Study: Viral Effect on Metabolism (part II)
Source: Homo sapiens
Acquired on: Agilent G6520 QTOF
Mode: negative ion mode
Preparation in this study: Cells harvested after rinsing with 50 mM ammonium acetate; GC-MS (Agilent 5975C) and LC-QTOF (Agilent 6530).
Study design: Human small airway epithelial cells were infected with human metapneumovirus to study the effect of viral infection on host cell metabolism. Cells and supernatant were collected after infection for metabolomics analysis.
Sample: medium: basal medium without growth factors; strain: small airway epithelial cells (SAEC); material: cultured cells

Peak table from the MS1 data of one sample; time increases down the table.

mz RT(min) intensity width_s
264.039 15.92 3.5e3 12
588.030 15.92 2.8e3 12
535.035 15.92 2.7e3 11
609.009 15.92 2.4e3 14
323.027 15.92 1.3e3 7
280.990 15.92 1.1e3 11
640.957 15.92 1.0e3 13
138.978 15.93 2.7e3 16
282.020 15.93 1.9e3 6
280.986 15.93 1.2e3 21
363.010 15.95 2.0e3 9
356.989 15.95 1.5e3 10
522.040 15.95 1.4e3 13
198.998 15.95 1.2e3 11
384.988 15.97 1.4e3 12
285.039 15.97 1.2e3 6
101.024 15.97 1.2e3 27
706.990 15.97 1.2e3 15
134.917 15.98 3.2e3 11
272.088 15.98 1.0e3 15
288.949 16.02 1.8e3 7
463.035 16.02 1.7e3 10
198.956 16.02 1.1e3 8
235.182 16.03 1.3e3 35
686.098 16.03 1.1e3 9
447.061 16.05 2.6e3 11
249.017 16.07 2.9e3 37
232.923 16.07 2.1e3 25
583.338 16.07 1.1e3 16
489.280 16.08 1.5e3 14
263.037 16.08 1.4e3 98
448.270 16.08 1.0e3 13
285.041 16.10 1.6e3 18
344.029 16.10 1.5e3 23
365.232 16.10 1.1e3 11
230.989 16.12 1.2e3 18
624.405 16.12 9.8e2 75
609.349 16.13 1.2e3 30
275.097 16.15 1.4e3 9
258.921 16.17 1.6e3 105
